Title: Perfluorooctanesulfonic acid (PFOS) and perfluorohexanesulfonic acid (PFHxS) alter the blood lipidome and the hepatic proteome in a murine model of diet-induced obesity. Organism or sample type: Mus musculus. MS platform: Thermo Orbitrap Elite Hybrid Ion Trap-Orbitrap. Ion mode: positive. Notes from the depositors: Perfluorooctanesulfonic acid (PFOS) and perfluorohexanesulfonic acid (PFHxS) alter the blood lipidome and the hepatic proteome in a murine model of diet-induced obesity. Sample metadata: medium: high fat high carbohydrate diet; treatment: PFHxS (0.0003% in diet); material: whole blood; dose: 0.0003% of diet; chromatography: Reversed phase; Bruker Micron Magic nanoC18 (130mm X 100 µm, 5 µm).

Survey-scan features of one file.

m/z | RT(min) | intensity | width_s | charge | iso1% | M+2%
459.024 | 33.71 | 1.3e3 | 93 | - | - | -
405.166 | 33.71 | 1.3e3 | 68 | - | - | -
453.209 | 33.71 | 1.1e3 | 107 | - | - | -
470.332 | 33.71 | 1.1e3 | 72 | - | - | -
659.233 | 33.71 | 1.0e3 | 30 | - | - | -
413.096 | 33.74 | 7.5e3 | 56 | - | - | -
373.220 | 33.74 | 2.4e3 | 104 | - | - | -
361.162 | 33.74 | 1.9e3 | 68 | - | - | -
358.048 | 33.74 | 1.8e3 | 93 | - | - | -
423.199 | 33.74 | 1.6e3 | 143 | - | - | -
385.005 | 33.74 | 1.4e3 | 95 | - | - | -
455.313 | 33.74 | 1.4e3 | 91 | - | - | -
643.239 | 33.74 | 1.3e3 | 143 | - | - | -
389.193 | 33.74 | 1.3e3 | 49 | - | - | -
549.037 | 33.74 | 1.2e3 | 87 | - | - | -
669.404 | 33.74 | 1.1e3 | 55 | - | - | -
471.078 | 33.74 | 1.0e3 | 68 | - | - | -
357.050 | 33.80 | 8.4e3 | 59 | - | - | -
576.328 | 33.80 | 3.5e3 | 191 | - | - | -
359.240 | 33.80 | 3.1e3 | 92 | - | - | -
361.031 | 33.80 | 2.4e3 | 61 | - | - | -
381.261 | 33.80 | 2.1e3 | 149 | - | - | -
353.146 | 33.80 | 2.0e3 | 36 | - | - | -
353.194 | 33.80 | 1.9e3 | 105 | - | - | -
353.157 | 33.80 | 1.9e3 | 93 | - | - | -
385.235 | 33.80 | 1.8e3 | 98 | - | - | -
636.399 | 33.80 | 1.7e3 | 103 | - | - | -
522.117 | 33.80 | 1.3e3 | 143 | - | - | -
622.900 | 33.80 | 1.3e3 | 94 | - | - | -
697.451 | 33.80 | 1.2e3 | 25 | - | - | -
350.166 | 33.80 | 1.1e3 | 90 | - | - | -
385.220 | 33.80 | 9.4e2 | 37 | - | - | -
443.225 | 33.80 | 9.1e2 | 81 | - | - | -
351.178 | 33.88 | 5.5e3 | 117 | 1 | 23 | -
475.018 | 33.88 | 4.6e3 | 86 | - | - | -
457.128 | 33.88 | 2.8e3 | 21 | - | - | -
377.193 | 33.88 | 2.3e3 | 37 | - | - | -
361.198 | 33.88 | 2.1e3 | 110 | - | - | -
666.925 | 33.88 | 2.0e3 | 120 | - | - | -
395.204 | 33.88 | 1.7e3 | 142 | - | - | -
406.139 | 33.88 | 1.7e3 | 72 | - | - | -
724.451 | 33.88 | 1.5e3 | 122 | - | - | -
574.312 | 33.88 | 1.3e3 | 152 | - | - | -
471.220 | 33.88 | 1.2e3 | 58 | - | - | -
383.098 | 33.88 | 1.2e3 | 67 | - | - | -
462.202 | 33.88 | 1.2e3 | 14 | - | - | -
465.246 | 33.88 | 1.1e3 | 33 | - | - | -
403.174 | 33.88 | 9.1e2 | 28 | - | - | -
365.193 | 33.93 | 4.3e3 | 112 | 1 | 23 | -
369.188 | 33.93 | 2.2e3 | 99 | - | - | -
493.047 | 33.93 | 2.1e3 | 58 | - | - | -
375.178 | 33.93 | 2.0e3 | 70 | - | - | -
658.412 | 33.93 | 1.7e3 | 141 | - | - | -
501.109 | 33.93 | 1.7e3 | 35 | - | - | -
383.168 | 33.93 | 1.4e3 | 77 | - | - | -
649.240 | 33.93 | 1.4e3 | 85 | - | - | -
405.188 | 33.93 | 1.3e3 | 96 | - | - | -
614.386 | 33.93 | 1.2e3 | 81 | - | - | -
398.078 | 33.93 | 1.2e3 | 15 | - | - | -
419.204 | 33.93 | 1.0e3 | 46 | - | - | -
433.220 | 33.93 | 9.0e2 | 62 | - | - | -
722.504 | 33.93 | 8.5e2 | 45 | - | - | -
353.173 | 33.98 | 1.6e4 | 10 | - | - | -
381.279 | 33.98 | 1.4e4 | 150 | - | - | -
381.101 | 33.98 | 8.8e3 | 144 | - | - | -
351.214 | 33.98 | 5.9e3 | 57 | 1 | 20 | -
365.157 | 33.98 | 2.4e3 | 119 | - | - | -
618.154 | 33.98 | 2.2e3 | 21 | - | - | -
363.214 | 33.98 | 2.1e3 | 141 | - | - | -
369.125 | 33.98 | 2.0e3 | 38 | - | - | -
379.209 | 33.98 | 1.9e3 | 110 | - | - | -
482.154 | 33.98 | 1.8e3 | 122 | - | - | -
375.214 | 33.98 | 1.8e3 | 128 | - | - | -
397.183 | 33.98 | 1.7e3 | 84 | - | - | -
363.022 | 33.98 | 1.7e3 | 142 | - | - | -
383.156 | 33.98 | 1.7e3 | 37 | - | - | -
474.076 | 33.98 | 1.5e3 | 105 | - | - | -
397.096 | 33.98 | 1.3e3 | 105 | - | - | -
479.261 | 33.98 | 1.3e3 | 145 | - | - | -
399.005 | 33.98 | 1.2e3 | 71 | - | - | -
483.152 | 33.98 | 1.1e3 | 40 | - | - | -
483.257 | 33.98 | 1.0e3 | 15 | - | - | -
367.136 | 34.02 | 1.5e4 | 10 | 1 | 13 | -
389.251 | 34.02 | 8.8e3 | 17 | 1 | 17 | -
425.215 | 34.02 | 4.0e3 | 114 | - | - | -
379.172 | 34.02 | 2.1e3 | 117 | - | - | -
405.225 | 34.02 | 2.0e3 | 70 | - | - | -
396.096 | 34.02 | 1.8e3 | 10 | - | - | -
365.266 | 34.02 | 1.2e3 | 111 | - | - | -
459.095 | 34.02 | 1.1e3 | 71 | - | - | -
418.016 | 34.02 | 9.8e2 | 31 | - | - | -
407.147 | 34.02 | 9.2e2 | 23 | - | - | -
374.113 | 34.05 | 1.3e4 | 14 | 1 | 19 | -
399.021 | 34.05 | 9.9e3 | 78 | 1 | 21 | -
357.145 | 34.05 | 2.7e3 | 21 | - | - | -
367.209 | 34.05 | 2.4e3 | 126 | - | - | -
421.220 | 34.05 | 1.9e3 | 118 | - | - | -
393.189 | 34.05 | 1.8e3 | 130 | - | - | -
403.092 | 34.05 | 1.3e3 | 10 | - | - | -
363.251 | 34.05 | 1.0e3 | 58 | - | - | -
532.118 | 34.05 | 9.8e2 | 32 | - | - | -
636.901 | 34.05 | 9.8e2 | 27 | - | - | -
388.183 | 34.05 | 9.5e2 | 14 | - | - | -
480.157 | 34.09 | 9.0e3 | 120 | 1 | 28 | -
401.159 | 34.09 | 6.2e3 | 10 | - | - | -
365.136 | 34.09 | 3.7e3 | 86 | - | - | -
353.230 | 34.09 | 3.7e3 | 39 | - | - | -
623.154 | 34.09 | 3.4e3 | 10 | - | - | -
383.149 | 34.09 | 2.1e3 | 31 | - | - | -
595.159 | 34.09 | 1.4e3 | 15 | - | - | -
457.116 | 34.09 | 1.2e3 | 36 | - | - | -
367.246 | 34.09 | 1.2e3 | 21 | - | - | -
365.230 | 34.09 | 1.1e3 | 93 | - | - | -
425.127 | 34.09 | 1.1e3 | 34 | - | - | -
399.038 | 34.09 | 8.8e2 | 31 | - | - | -
353.100 | 34.15 | 5.6e3 | 11 | - | - | -
447.099 | 34.15 | 4.9e3 | 222 | 1 | 35 | 26
615.178 | 34.15 | 4.7e3 | 13 | 1 | 36 | -
362.024 | 34.15 | 4.1e3 | 95 | - | - | -
552.329 | 34.15 | 3.0e3 | 75 | - | - | -
521.117 | 34.15 | 3.0e3 | 199 | - | - | -
763.196 | 34.15 | 2.5e3 | 64 | - | - | -
539.146 | 34.15 | 1.6e3 | 137 | - | - | -
389.171 | 34.15 | 1.3e3 | 68 | - | - | -
558.170 | 34.15 | 1.1e3 | 30 | - | - | -
476.181 | 34.15 | 1.0e3 | 24 | - | - | -
507.066 | 34.15 | 9.4e2 | 17 | - | - | -
393.014 | 34.19 | 1.6e4 | 21 | 1 | 10 | -
418.995 | 34.19 | 9.3e3 | 176 | 1 | 31 | -
501.077 | 34.19 | 8.3e3 | 11 | - | - | -
353.040 | 34.19 | 7.1e3 | 35 | - | - | -
375.097 | 34.19 | 6.4e3 | 17 | - | - | -
373.081 | 34.19 | 6.2e3 | 174 | 1 | 22 | 19
473.039 | 34.19 | 6.0e3 | 130 | 1 | 31 | -
359.159 | 34.19 | 3.1e3 | 17 | - | - | -
401.058 | 34.19 | 3.0e3 | 15 | - | - | -
427.059 | 34.19 | 3.0e3 | 33 | - | - | -
352.267 | 34.19 | 2.7e3 | 63 | - | - | -
433.047 | 34.19 | 2.5e3 | 179 | - | - | -
367.074 | 34.19 | 2.3e3 | 17 | - | - | -
395.105 | 34.19 | 2.0e3 | 15 | - | - | -
382.100 | 34.19 | 1.6e3 | 150 | - | - | -
375.251 | 34.19 | 1.5e3 | 147 | - | - | -
396.976 | 34.19 | 1.5e3 | 169 | - | - | -
437.152 | 34.19 | 1.5e3 | 17 | - | - | -
732.965 | 34.19 | 1.4e3 | 138 | - | - | -
461.212 | 34.19 | 1.4e3 | 20 | - | - | -
381.225 | 34.19 | 1.3e3 | 86 | - | - | -
413.007 | 34.19 | 1.3e3 | 37 | - | - | -
377.036 | 34.19 | 1.3e3 | 15 | - | - | -
352.982 | 34.19 | 1.1e3 | 36 | - | - | -
387.235 | 34.19 | 1.1e3 | 49 | - | - | -
401.230 | 34.19 | 9.0e2 | 30 | - | - | -
379.246 | 34.19 | 8.5e2 | 17 | - | - | -
382.283 | 34.23 | 2.7e3 | 147 | - | - | -
391.209 | 34.23 | 2.3e3 | 120 | - | - | -
435.235 | 34.23 | 2.2e3 | 20 | - | - | -
407.204 | 34.23 | 2.1e3 | 81 | - | - | -
369.012 | 34.23 | 1.5e3 | 67 | - | - | -
361.266 | 34.23 | 1.4e3 | 90 | - | - | -
541.207 | 34.23 | 1.3e3 | 23 | - | - | -
443.031 | 34.23 | 9.0e2 | 33 | - | - | -
404.220 | 34.23 | 8.9e2 | 32 | - | - | -
425.251 | 34.23 | 8.9e2 | 77 | - | - | -
371.240 | 34.27 | 4.4e3 | 16 | - | - | -
851.249 | 34.27 | 3.5e3 | 63 | - | - | -
526.291 | 34.27 | 2.8e3 | 141 | 1 | 36 | -
815.212 | 34.27 | 2.5e3 | 54 | - | - | -
817.210 | 34.27 | 1.5e3 | 39 | - | - | -
704.191 | 34.27 | 1.2e3 | 72 | - | - | -
678.477 | 34.27 | 1.1e3 | 80 | - | - | -
404.979 | 34.27 | 1.0e3 | 30 | - | - | -
401.251 | 34.27 | 1.0e3 | 19 | - | - | -
531.129 | 34.33 | 1.9e4 | 11 | 1 | 25 | -
365.170 | 34.33 | 1.5e4 | 11 | - | - | -
583.254 | 34.33 | 1.5e3 | 13 | - | - | -
561.337 | 34.33 | 1.1e3 | 28 | - | - | -
582.317 | 34.33 | 1.1e3 | 108 | - | - | -
395.259 | 34.38 | 3.2e3 | 160 | - | - | -
536.333 | 34.38 | 3.0e3 | 175 | - | - | -
786.519 | 34.38 | 1.8e3 | 172 | - | - | -
395.117 | 34.38 | 1.3e3 | 76 | - | - | -
395.241 | 34.38 | 8.9e2 | 42 | - | - | -
563.375 | 34.42 | 2.8e3 | 20 | - | - | -
451.230 | 34.42 | 2.4e3 | 20 | - | - | -
566.247 | 34.42 | 2.0e3 | 16 | - | - | -
853.248 | 34.42 | 1.5e3 | 56 | - | - | -
480.212 | 34.42 | 1.5e3 | 37 | - | - | -
856.204 | 34.42 | 1.4e3 | 31 | - | - | -
874.573 | 34.42 | 9.8e2 | 42 | - | - | -
441.152 | 34.48 | 9.7e3 | 11 | - | - | -
455.120 | 34.48 | 6.4e3 | 152 | 1 | 26 | 19
545.078 | 34.48 | 4.8e3 | 141 | - | - | -
547.057 | 34.48 | 3.4e3 | 163 | - | - | -
370.314 | 34.48 | 2.3e3 | 42 | - | - | -
459.078 | 34.48 | 2.2e3 | 82 | - | - | -
379.263 | 34.48 | 2.1e3 | 134 | - | - | -
742.493 | 34.48 | 1.9e3 | 176 | - | - | -
637.106 | 34.48 | 1.8e3 | 147 | 1 | 55 | -
396.068 | 34.48 | 1.6e3 | 111 | - | - | -
